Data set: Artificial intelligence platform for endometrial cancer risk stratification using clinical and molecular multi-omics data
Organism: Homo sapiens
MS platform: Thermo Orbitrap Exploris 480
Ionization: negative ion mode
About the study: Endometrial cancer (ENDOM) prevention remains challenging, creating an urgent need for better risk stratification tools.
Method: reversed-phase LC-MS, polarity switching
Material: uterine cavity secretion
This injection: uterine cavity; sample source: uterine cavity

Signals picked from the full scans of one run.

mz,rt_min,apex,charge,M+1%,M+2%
201.025,0.60,3.9e7,1,11,14
283.028,0.61,1.1e7,1,17,14
447.035,0.62,1.7e7,1,28,15
365.031,0.62,1.0e7,1,21,14
715.038,0.63,2.9e7,1,20,5
797.041,0.63,1.2e7,1,25,8
879.044,0.63,7.8e6,1,24,7
895.018,0.63,7.3e6,1,25,14
141.017,0.64,1.8e8,1,5,1
387.026,0.64,8.8e7,1,11,3
305.023,0.64,6.6e7,1,9,2
469.029,0.64,5.9e7,1,13,3
551.032,0.64,4.8e7,1,16,4
633.035,0.64,3.8e7,1,17,4
223.020,0.64,2.4e7,1,7,2
567.006,0.64,2.1e7,1,17,9
649.009,0.64,2.1e7,1,18,13
731.012,0.64,1.9e7,1,20,11
485.003,0.64,1.5e7,1,15,8
403.000,0.64,1.4e7,1,11,6
813.015,0.64,1.1e7,1,26,13
96.960,0.65,5.7e7,-,-,-
200.945,0.65,1.3e7,-,-,-
282.948,0.65,1.2e7,-,-,-
227.101,0.65,6.2e6,1,9,-
96.970,0.66,2.6e7,-,-,-
362.982,0.66,1.6e7,-,-,-
132.030,0.66,1.5e7,-,-,-
280.979,0.66,1.1e7,-,-,-
444.985,0.66,9.3e6,-,-,-
282.958,0.66,6.4e6,-,-,-
116.973,0.67,4.1e7,1,2,35
168.028,0.67,1.1e7,-,-,-
92.928,0.69,2.5e8,-,-,-
94.925,0.69,1.7e8,-,-,-
179.056,0.69,4.3e7,1,6,-
268.801,0.69,3.3e7,-,-,-
96.922,0.69,2.9e7,-,-,-
195.051,0.69,2.4e7,1,7,-
270.798,0.69,2.2e7,-,-,-
266.804,0.69,1.9e7,-,-,-
135.030,0.69,1.7e7,1,5,-
292.845,0.69,1.7e7,-,-,-
210.842,0.69,1.5e7,-,-,-
290.848,0.69,1.3e7,-,-,-
208.845,0.69,1.2e7,-,-,-
314.893,0.69,9.9e6,-,-,-
316.890,0.69,9.7e6,-,-,-
239.077,0.69,9.2e6,1,8,-
294.842,0.69,8.6e6,-,-,-
225.986,0.69,8.0e6,-,-,-
152.884,0.69,7.7e6,-,-,-
308.819,0.69,7.3e6,-,-,-
154.062,0.69,7.1e6,-,-,-
150.887,0.69,7.0e6,-,-,-
212.839,0.69,7.0e6,-,-,-
272.795,0.69,6.7e6,-,-,-
232.890,0.69,6.2e6,-,-,-
234.887,0.69,6.1e6,-,-,-
284.775,0.70,1.4e7,-,-,-
108.902,0.70,1.1e7,-,-,-
286.772,0.70,9.5e6,-,-,-
282.778,0.70,7.9e6,-,-,-
110.899,0.70,7.2e6,-,-,-
124.007,0.71,8.7e7,1,2,5
215.033,0.71,8.6e7,1,7,34
181.966,0.71,1.9e7,1,2,36
145.062,0.71,1.6e7,1,5,-
152.002,0.73,1.0e7,-,-,-
276.799,0.73,7.3e6,-,-,-
357.917,0.73,6.8e6,-,-,-
126.905,0.74,6.4e8,-,-,-
88.040,0.74,7.7e6,-,-,-
184.864,0.74,7.2e6,-,-,-
377.086,0.75,3.6e7,1,13,31
539.139,0.76,4.5e7,1,19,33
199.038,0.76,6.2e6,-,-,-
146.046,0.77,3.0e7,1,5,-
701.191,0.77,1.4e7,1,27,37
87.009,0.77,6.5e6,-,-,-
89.024,0.79,1.9e7,-,-,-
133.014,0.79,1.5e7,1,4,-
96.970,0.79,1.3e7,-,-,-
128.035,0.80,1.5e7,-,-,-
162.839,0.80,1.1e7,-,-,-
160.842,0.80,1.0e7,-,-,-
166.018,0.80,6.5e6,-,-,-
78.959,0.81,1.8e7,-,-,-
174.041,0.81,1.8e7,1,7,-
199.805,0.81,7.3e6,-,-,-
323.029,0.82,2.0e7,1,10,18
128.035,0.83,8.8e7,1,5,-
146.983,0.83,1.3e7,1,4,34
89.027,0.83,6.9e6,-,-,-
89.020,0.83,6.7e6,-,-,-
677.090,0.83,6.4e6,1,21,11
185.994,0.83,5.9e6,-,-,-
167.021,0.84,2.7e8,1,6,1
267.073,0.84,7.3e7,1,10,1
611.144,0.84,7.2e7,1,25,11
279.039,0.84,6.9e7,1,8,32
346.056,0.84,4.8e7,1,9,2
302.066,0.84,3.7e7,1,8,32
90.028,0.84,3.1e7,-,-,-
243.062,0.84,2.8e7,1,12,-
633.126,0.84,1.6e7,1,25,15
151.026,0.84,1.6e7,1,5,-
337.044,0.84,1.6e7,1,14,-
197.808,0.84,1.5e7,-,-,-
540.054,0.84,1.5e7,1,20,-
855.849,0.84,1.5e7,1,23,34
195.811,0.84,1.1e7,-,-,-
655.108,0.84,9.9e6,1,22,10
302.052,0.84,9.9e6,-,-,-
130.087,0.84,9.2e6,-,-,-
320.062,0.84,9.1e6,1,12,-
335.049,0.84,9.1e6,-,-,-
189.040,0.84,8.8e6,-,-,-
282.084,0.84,8.5e6,-,-,-
370.974,0.84,8.1e6,1,12,-
89.028,0.84,7.1e6,-,-,-
91.029,0.84,6.3e6,-,-,-
224.980,0.84,5.9e6,-,-,-
78.959,0.85,2.0e7,-,-,-
191.020,0.85,1.7e7,-,-,-
103.040,0.86,8.0e7,1,5,-
117.019,0.86,1.4e7,1,5,-
92.928,0.87,4.1e7,-,-,-
90.028,0.87,1.3e7,-,-,-
96.970,0.88,2.6e7,-,-,-
78.959,0.88,2.3e7,-,-,-
112.986,0.90,9.5e7,1,2,-
426.022,0.90,9.3e6,1,11,3
126.905,0.91,2.3e8,-,-,-
262.880,0.94,7.8e6,-,-,-
116.973,0.95,7.4e6,-,-,-
141.017,0.97,1.7e7,-,-,-
115.040,0.97,7.2e6,1,6,-
78.959,1.01,1.6e7,-,-,-
357.917,1.01,7.0e6,1,7,-
238.919,1.01,6.6e6,-,-,-
201.038,1.01,6.2e6,-,-,-
141.017,1.05,2.3e7,1,5,-
112.986,1.10,1.9e7,-,-,-
78.959,1.13,9.6e6,-,-,-
130.087,1.14,2.6e7,-,-,-
130.087,1.17,2.8e7,-,-,-
248.960,1.21,9.8e6,1,6,-
96.960,1.21,7.1e6,-,-,-
167.021,1.22,7.2e7,1,6,1
112.986,1.22,3.6e7,1,2,1
305.069,1.24,4.5e7,2,25,-
611.144,1.24,3.5e7,1,25,12
180.067,1.24,1.6e7,1,9,-
633.127,1.24,1.0e7,1,25,12
96.960,1.25,1.0e7,-,-,-
302.534,1.26,1.1e7,1,6,-
343.995,1.26,6.6e6,-,-,-
135.031,1.29,1.1e7,1,6,-
164.072,1.31,2.2e7,1,10,-
606.074,1.33,1.3e7,1,20,6
565.048,1.35,1.3e7,-,-,-
96.970,1.35,9.6e6,-,-,-
117.019,1.37,6.1e6,1,6,-
103.040,1.40,2.9e7,1,6,-
96.960,1.40,2.5e7,-,-,-
346.056,1.46,4.8e7,1,11,2
151.026,1.46,1.4e7,1,5,-
243.062,1.50,4.7e7,1,10,1
279.039,1.50,2.3e7,1,10,31
91.030,1.57,5.9e6,-,-,-
267.073,1.58,2.8e8,1,11,1
337.044,1.58,4.3e7,1,11,-
540.054,1.58,4.2e7,1,19,5
96.960,1.58,3.9e7,-,-,-
426.022,1.58,6.9e6,1,12,-
662.102,1.58,6.3e6,1,27,9
282.084,1.62,2.9e7,1,10,1
376.118,1.65,8.1e6,1,16,5
115.040,1.66,8.0e6,1,5,-
164.072,1.70,1.2e8,1,10,-
147.045,1.70,1.1e7,1,10,-
246.075,1.70,1.1e7,1,12,-
351.133,1.70,9.1e6,1,19,-
115.040,1.71,6.3e6,-,-,-
201.025,1.95,7.5e6,-,-,-
89.024,1.95,5.9e6,-,-,-
96.960,2.28,1.9e7,-,-,-
96.960,2.59,1.3e7,-,-,-
217.003,2.70,1.5e7,-,-,-
96.960,2.85,1.1e7,-,-,-
232.975,3.09,9.6e6,1,7,-
134.047,3.26,9.1e7,1,0,-
266.089,3.26,3.4e7,1,10,1
326.110,3.26,3.2e7,1,13,2
302.066,3.26,1.9e7,1,10,31
89.024,3.26,6.0e6,-,-,-
203.083,3.45,7.9e7,1,12,1
285.086,3.45,8.6e6,1,15,-
96.960,3.49,6.3e6,-,-,-
134.047,3.50,4.4e7,1,6,-
266.089,3.50,1.6e7,1,11,1
326.111,3.50,1.4e7,1,14,2
129.056,3.59,2.1e7,-,-,-
181.051,3.59,1.0e7,1,10,-
129.056,3.64,4.2e7,-,-,-
302.052,3.64,6.0e6,-,-,-
320.062,3.66,6.0e6,1,13,-
603.313,3.68,1.8e7,2,64,-
142.066,3.78,7.3e6,1,9,-
186.056,3.79,6.3e6,1,12,-
116.929,3.85,5.8e6,-,-,-
129.056,3.86,5.9e7,1,7,1
138.056,3.91,3.4e7,1,7,-
116.929,4.02,7.4e6,-,-,-
172.098,4.05,8.7e6,1,9,-
116.929,4.05,7.6e6,-,-,-
263.104,4.06,1.5e7,1,15,2
134.047,4.07,1.1e7,-,-,-
172.991,4.09,6.4e7,1,7,4
158.082,4.25,1.3e7,1,8,-
129.056,4.26,1.4e7,1,7,-
192.067,4.42,2.2e7,1,11,-
116.929,4.44,7.5e6,-,-,-
673.803,4.45,1.2e7,2,71,-
766.835,4.47,3.9e7,2,75,-
183.030,4.47,2.7e7,1,8,1
268.007,4.47,1.1e7,1,7,3
777.826,4.47,7.9e6,2,73,-
389.049,4.47,7.8e6,1,18,3
121.029,4.52,1.3e7,1,7,-
731.316,4.56,1.5e7,2,72,-
165.056,4.59,8.4e6,1,11,-
208.061,4.59,6.6e6,1,12,-
212.002,4.62,1.3e7,1,8,5
186.113,4.64,3.3e7,1,10,-
116.929,4.64,7.7e6,-,-,-
136.040,4.65,7.6e6,1,8,-
359.125,4.68,1.6e7,1,21,3
170.028,4.69,6.3e6,1,7,5
231.077,4.73,7.5e6,1,11,-
135.045,4.74,1.6e7,1,9,-
116.928,4.74,7.2e6,-,-,-
1087.585,4.76,6.5e6,2,109,-
116.929,4.82,8.2e6,-,-,-
774.822,4.83,3.5e7,2,81,-
785.813,4.83,6.1e6,2,85,-
204.067,4.88,1.6e7,1,12,-
173.082,4.90,7.4e6,1,9,-
255.087,5.09,6.1e7,1,13,2
211.098,5.09,1.6e7,1,13,-
277.069,5.09,8.7e6,1,15,-
116.929,5.09,7.8e6,-,-,-
238.072,5.17,9.2e6,1,12,-
359.125,5.20,1.8e7,1,20,-
369.155,5.20,5.9e6,1,20,4
187.007,5.21,1.8e8,1,7,4
144.045,5.22,5.9e6,1,9,-
327.265,5.24,7.1e6,1,19,-
696.771,5.32,1.6e7,2,77,-
116.929,5.33,7.3e6,-,-,-
121.029,5.37,1.2e8,1,8,-
203.033,5.37,9.1e6,1,11,-
541.265,5.39,7.5e6,1,30,7
315.175,5.41,7.6e6,1,15,5
187.097,5.45,3.5e7,1,9,-
209.079,5.45,5.8e6,1,10,-
255.114,5.47,7.9e6,1,17,-
617.737,5.47,6.2e6,2,62,-
331.130,5.57,8.7e6,1,18,-
539.250,5.58,7.1e6,1,27,6
482.197,5.62,2.0e7,1,26,4
214.145,5.62,7.7e6,1,12,-
171.103,5.63,6.2e6,1,10,-
199.007,5.69,9.2e6,1,8,5
100.934,5.71,7.2e6,-,-,-
116.929,5.72,6.9e6,-,-,-
329.190,5.76,3.7e7,1,18,4
116.929,5.88,6.1e6,-,-,-
201.113,5.90,6.8e6,1,10,-
201.022,5.94,9.9e6,1,12,5
383.153,5.95,6.4e6,1,21,-
273.080,5.99,1.8e7,1,12,4
100.934,6.00,8.4e6,-,-,-
228.160,6.01,4.9e7,1,13,1
313.119,6.01,1.7e7,1,18,2
115.076,6.06,9.3e6,-,-,-
115.076,6.09,2.6e7,1,10,-
164.072,6.09,1.9e7,1,12,-
333.185,6.09,1.6e7,1,17,-
360.196,6.09,1.5e7,1,16,-
208.061,6.09,1.4e7,1,10,-
115.921,6.09,8.6e6,-,-,-
369.276,6.10,1.4e9,1,22,3
309.255,6.10,3.3e8,1,20,2
345.231,6.10,8.9e7,1,20,31
355.260,6.10,5.7e7,1,19,3
425.338,6.10,1.6e7,1,31,-
291.244,6.10,9.0e6,1,20,-
192.067,6.10,8.1e6,1,11,-
372.250,6.11,3.6e7,1,22,3
116.929,6.11,1.4e7,-,-,-
100.934,6.12,1.5e7,-,-,-
141.017,6.13,2.0e7,1,7,-
227.108,6.14,8.6e6,1,20,-
301.144,6.14,7.5e6,1,17,-
192.067,6.20,7.1e6,-,-,-
313.119,6.21,1.3e7,1,18,-
215.129,6.29,5.9e6,1,11,-
149.061,6.35,3.8e7,1,9,-
231.064,6.35,5.8e6,1,12,-
242.176,6.36,1.2e8,1,14,1
264.158,6.36,7.9e6,1,16,-
227.108,6.43,2.8e7,1,15,1
353.160,6.44,1.2e8,1,19,3
179.071,6.44,2.2e7,1,13,-
435.164,6.44,9.1e6,1,23,4
177.128,6.44,7.1e6,1,13,-
146.966,6.46,6.0e6,-,-,-
413.200,6.47,8.2e6,1,24,-
369.174,6.47,7.7e6,1,22,3
236.096,6.48,8.7e6,1,10,5
273.171,6.51,7.1e7,1,16,2
211.134,6.51,1.1e7,1,14,-
229.144,6.51,8.8e6,1,13,-
146.966,6.51,6.5e6,-,-,-
353.233,6.52,1.2e7,1,22,2
329.233,6.54,8.1e6,1,18,3
274.192,6.60,1.2e7,1,16,-
448.307,6.60,6.1e6,1,31,-
239.092,6.61,2.0e8,1,12,1
195.103,6.61,5.7e7,1,12,-
261.074,6.61,2.5e7,1,13,-
343.077,6.61,6.1e6,1,14,-
229.144,6.64,2.2e8,1,14,1
251.126,6.64,3.0e7,1,14,-
211.134,6.64,1.7e7,1,12,-
209.155,6.64,6.4e6,1,14,-
129.092,6.67,9.8e6,1,9,-
631.241,6.70,3.6e7,1,38,8
207.103,6.70,9.9e6,1,12,5
163.113,6.70,8.0e6,1,13,-
653.223,6.70,6.6e6,1,40,10
383.161,6.70,6.0e6,1,26,6
209.095,6.71,6.2e7,1,9,1
78.959,6.71,7.6e6,-,-,-
291.098,6.71,5.9e6,1,11,-
146.966,6.72,7.8e6,-,-,-
367.158,6.73,1.4e8,1,21,4
253.121,6.73,1.2e7,1,10,-
374.245,6.77,9.8e7,1,23,3
115.921,6.77,7.9e6,-,-,-
116.929,6.77,7.1e6,-,-,-
223.028,6.81,5.2e7,-,-,-
239.060,6.81,2.1e7,-,-,-
251.114,6.81,8.7e6,-,-,-
224.027,6.81,6.8e6,1,7,7
224.062,6.82,8.9e6,2,20,-
252.073,6.85,9.4e6,1,10,9
369.174,6.87,1.7e7,1,23,3
187.134,6.88,7.9e6,1,12,-
570.341,6.90,1.0e7,1,31,7
165.092,6.90,8.5e6,1,11,-
496.305,6.90,7.8e6,1,23,4
209.085,6.95,3.4e8,1,9,5
294.063,6.95,7.1e6,1,11,7
211.134,6.97,4.2e7,1,13,1
167.144,6.97,8.7e6,1,11,-
143.108,6.99,1.3e7,1,8,-
391.285,7.01,6.4e6,1,26,4
397.205,7.02,1.5e7,1,24,3
141.017,7.06,1.6e7,-,-,-
369.174,7.07,7.4e7,1,21,4
682.512,7.07,6.0e7,1,40,10
679.537,7.07,2.0e7,1,44,11
655.493,7.07,1.3e7,1,40,34
619.516,7.07,1.2e7,1,43,8
779.499,7.07,9.2e6,1,52,19
115.921,7.09,6.1e6,-,-,-
473.218,7.11,1.7e7,1,27,6
167.108,7.12,6.1e6,1,9,-
143.108,7.13,2.3e8,1,9,-
225.111,7.13,2.1e7,1,11,-
116.929,7.13,6.8e6,-,-,-
293.176,7.14,4.3e7,1,18,2
236.105,7.15,1.1e7,1,13,-
221.155,7.15,7.7e6,1,17,-
254.623,7.15,6.0e6,2,31,-
257.176,7.26,7.6e6,1,14,-
146.966,7.27,1.0e7,-,-,-
448.307,7.28,2.6e7,1,27,5
197.097,7.29,2.1e7,1,16,-
267.124,7.33,3.0e7,1,15,2
223.134,7.33,7.4e6,1,13,-
391.192,7.35,8.3e6,1,25,4
115.921,7.35,8.0e6,-,-,-
265.130,7.37,1.3e7,1,9,-
311.223,7.42,7.0e6,1,23,2
209.097,7.45,1.2e7,1,15,-
141.017,7.47,1.3e7,-,-,-
